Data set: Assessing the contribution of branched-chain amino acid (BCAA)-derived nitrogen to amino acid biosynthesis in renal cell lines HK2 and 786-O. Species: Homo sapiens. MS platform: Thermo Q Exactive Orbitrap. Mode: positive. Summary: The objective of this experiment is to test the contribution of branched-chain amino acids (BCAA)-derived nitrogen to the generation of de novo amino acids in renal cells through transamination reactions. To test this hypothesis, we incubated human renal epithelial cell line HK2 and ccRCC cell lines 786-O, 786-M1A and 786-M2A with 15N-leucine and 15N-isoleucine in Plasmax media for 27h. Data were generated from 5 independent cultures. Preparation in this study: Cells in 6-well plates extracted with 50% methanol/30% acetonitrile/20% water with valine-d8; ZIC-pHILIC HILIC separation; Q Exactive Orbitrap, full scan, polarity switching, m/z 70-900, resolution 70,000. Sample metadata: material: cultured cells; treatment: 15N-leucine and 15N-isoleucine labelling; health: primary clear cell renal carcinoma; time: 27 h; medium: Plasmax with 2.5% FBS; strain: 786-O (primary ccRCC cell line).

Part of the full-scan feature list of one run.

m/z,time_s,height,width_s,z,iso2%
150.037,681,9.3e4,13,-,-
138.066,681,8.6e4,33,-,-
310.206,681,8.6e4,9,-,-
276.166,681,8.0e4,8,-,-
184.141,682,2.5e5,13,-,-
268.892,682,1.4e5,19,-,-
311.199,682,1.2e5,11,-,-
187.998,682,1.1e5,11,-,-
284.170,682,1.1e5,10,-,-
203.955,682,9.5e4,14,-,-
255.064,683,1.8e5,11,-,-
274.909,683,1.7e5,12,-,-
468.388,683,1.2e5,8,-,-
570.455,684,1.3e5,10,-,-
101.109,686,1.3e5,22,-,-
155.106,686,1.3e5,5,-,-
184.040,686,1.1e5,14,-,-
172.169,686,8.3e4,48,-,-
141.113,687,1.1e6,11,-,-
207.158,687,1.9e5,185,-,-
212.974,687,1.2e5,11,-,-
100.115,688,1.5e5,19,-,-
132.102,688,1.3e5,112,-,-
237.195,688,1.3e5,47,-,-
245.060,688,9.8e4,8,-,-
250.987,688,8.2e4,10,-,-
102.074,688,8.0e4,22,-,-
190.992,689,1.7e5,9,-,-
413.265,689,1.1e5,38,-,-
260.052,689,1.1e5,11,-,-
112.075,689,8.6e4,20,-,-
275.103,691,8.1e5,46,1,-
178.058,691,1.6e5,43,-,-
378.070,691,1.5e5,5,-,-
144.992,691,1.1e5,19,-,-
212.010,691,1.0e5,9,-,-
610.229,691,9.1e4,9,-,-
184.142,692,1.3e5,16,-,-
310.234,693,3.4e5,57,-,-
298.095,693,2.6e5,24,-,-
